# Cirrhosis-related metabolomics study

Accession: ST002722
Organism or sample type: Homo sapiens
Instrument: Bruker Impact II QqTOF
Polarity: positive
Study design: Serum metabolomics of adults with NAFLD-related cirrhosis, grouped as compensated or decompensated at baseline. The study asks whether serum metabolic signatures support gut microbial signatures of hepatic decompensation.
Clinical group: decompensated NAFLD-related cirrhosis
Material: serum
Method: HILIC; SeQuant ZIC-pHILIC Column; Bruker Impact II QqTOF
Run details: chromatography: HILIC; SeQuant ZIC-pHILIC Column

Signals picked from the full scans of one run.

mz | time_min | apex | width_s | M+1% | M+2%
314.180 | 4.72 | 2.8e3 | 20 | 22 | -
598.291 | 4.72 | 2.4e3 | 25 | - | -
146.061 | 4.72 | 2.1e3 | 28 | - | -
130.065 | 4.72 | 1.6e3 | 17 | - | -
297.154 | 4.72 | 1.5e3 | 22 | - | -
284.062 | 4.72 | 1.4e3 | 17 | - | -
463.319 | 4.72 | 1.4e3 | 20 | - | -
448.306 | 4.72 | 1.1e3 | 37 | - | -
733.313 | 4.72 | 8.4e2 | 25 | - | -
492.320 | 4.72 | 7.9e2 | 25 | - | -
490.302 | 4.72 | 6.8e2 | 22 | - | -
494.325 | 4.72 | 6.3e2 | 39 | - | -
446.290 | 4.72 | 6.3e2 | 17 | - | -
135.102 | 4.72 | 6.2e2 | 37 | - | -
616.251 | 4.72 | 6.2e2 | 31 | - | -
641.257 | 4.72 | 5.5e2 | 29 | - | -
528.264 | 4.72 | 5.2e2 | 17 | - | -
643.160 | 4.76 | 1.7e3 | 31 | - | -
644.156 | 4.76 | 1.6e3 | 22 | - | -
432.241 | 4.76 | 9.4e2 | 30 | - | -
302.104 | 4.76 | 7.0e2 | 15 | - | -
125.072 | 4.81 | 1.3e3 | 154 | - | -
220.119 | 4.81 | 1.2e3 | 20 | - | -
517.332 | 4.81 | 9.4e2 | 34 | - | -
209.093 | 4.81 | 8.1e2 | 27 | - | -
332.139 | 4.81 | 8.0e2 | 28 | - | -
331.129 | 4.81 | 6.0e2 | 25 | - | -
660.163 | 4.81 | 5.6e2 | 17 | - | -
316.130 | 4.81 | 5.3e2 | 25 | - | -
600.256 | 4.86 | 1.5e3 | 72 | - | -
480.214 | 4.86 | 1.1e3 | 43 | - | -
530.277 | 4.86 | 6.2e2 | 21 | - | -
663.272 | 4.86 | 5.2e2 | 22 | - | -
144.103 | 4.86 | 4.6e2 | 37 | - | -
181.087 | 4.90 | 1.4e3 | 25 | - | -
903.416 | 4.90 | 8.3e2 | 63 | - | -
479.200 | 4.90 | 6.8e2 | 31 | - | -
139.076 | 4.90 | 6.1e2 | 25 | - | -
682.338 | 4.94 | 1.9e3 | 28 | 40 | -
223.118 | 4.94 | 1.1e3 | 25 | - | -
518.333 | 4.94 | 5.5e2 | 28 | - | -
271.164 | 4.99 | 2.6e3 | 22 | - | -
142.087 | 4.99 | 1.8e3 | 15 | - | -
526.266 | 4.99 | 9.3e2 | 37 | - | -
911.438 | 4.99 | 5.4e2 | 15 | - | -
481.216 | 4.99 | 4.3e2 | 28 | - | -
996.618 | 5.04 | 1.2e3 | 28 | - | -
113.060 | 5.04 | 4.8e2 | 32 | - | -
615.246 | 5.08 | 8.6e2 | 49 | - | -
590.312 | 5.08 | 7.3e2 | 28 | - | -
803.934 | 5.08 | 7.0e2 | 14 | - | -
448.312 | 5.11 | 4.5e2 | 25 | - | -
844.991 | 5.11 | 4.1e2 | 17 | - | -
830.386 | 5.14 | 1.1e3 | 34 | - | -
178.000 | 5.14 | 8.9e2 | 19 | - | -
997.625 | 5.14 | 6.5e2 | 28 | - | -
789.543 | 5.14 | 5.0e2 | 23 | - | -
980.094 | 5.19 | 1.3e3 | 17 | - | -
176.075 | 5.23 | 6.2e2 | 22 | - | -
848.382 | 5.23 | 5.2e2 | 28 | - | -
782.458 | 5.28 | 2.4e3 | 20 | - | -
706.461 | 5.28 | 1.4e3 | 12 | 40 | -
498.188 | 5.28 | 9.0e2 | 46 | - | -
865.595 | 5.28 | 7.1e2 | 43 | - | -
209.048 | 5.28 | 7.0e2 | 12 | - | -
823.467 | 5.33 | 1.7e3 | 24 | 81 | -
800.469 | 5.33 | 1.5e3 | 21 | 54 | -
700.418 | 5.33 | 1.3e3 | 12 | - | -
929.527 | 5.33 | 1.3e3 | 17 | 58 | -
251.102 | 5.33 | 1.2e3 | 15 | - | -
302.103 | 5.33 | 1.1e3 | 63 | - | -
629.382 | 5.33 | 9.8e2 | 16 | - | -
465.190 | 5.33 | 8.4e2 | 34 | - | -
765.527 | 5.33 | 6.8e2 | 33 | - | -
927.505 | 5.33 | 6.6e2 | 14 | - | -
850.593 | 5.33 | 6.2e2 | 21 | - | -
897.623 | 5.33 | 5.9e2 | 24 | - | -
850.788 | 5.33 | 5.0e2 | 21 | - | -
726.341 | 5.33 | 5.0e2 | 21 | - | -
787.381 | 5.33 | 4.9e2 | 15 | - | -
821.969 | 5.33 | 4.4e2 | 21 | - | -
856.595 | 5.33 | 4.2e2 | 20 | - | -
733.432 | 5.38 | 2.3e3 | 21 | - | -
508.373 | 5.38 | 1.7e3 | 21 | - | -
158.027 | 5.38 | 1.6e3 | 12 | - | -
760.530 | 5.38 | 7.8e2 | 35 | 74 | -
806.556 | 5.38 | 6.8e2 | 18 | - | -
755.692 | 5.38 | 6.6e2 | 17 | - | -
616.247 | 5.38 | 6.6e2 | 41 | - | -
924.476 | 5.38 | 6.5e2 | 21 | - | -
762.862 | 5.38 | 6.2e2 | 15 | - | -
736.681 | 5.38 | 4.5e2 | 15 | - | -
724.502 | 5.38 | 4.4e2 | 21 | - | -
694.462 | 5.43 | 2.6e3 | 15 | - | -
639.365 | 5.43 | 2.6e3 | 21 | 41 | -
768.443 | 5.43 | 2.1e3 | 26 | 61 | -
351.155 | 5.43 | 1.7e3 | 27 | - | -
758.528 | 5.43 | 9.5e2 | 28 | - | -
915.507 | 5.43 | 9.5e2 | 21 | - | -
741.517 | 5.43 | 8.5e2 | 21 | - | -
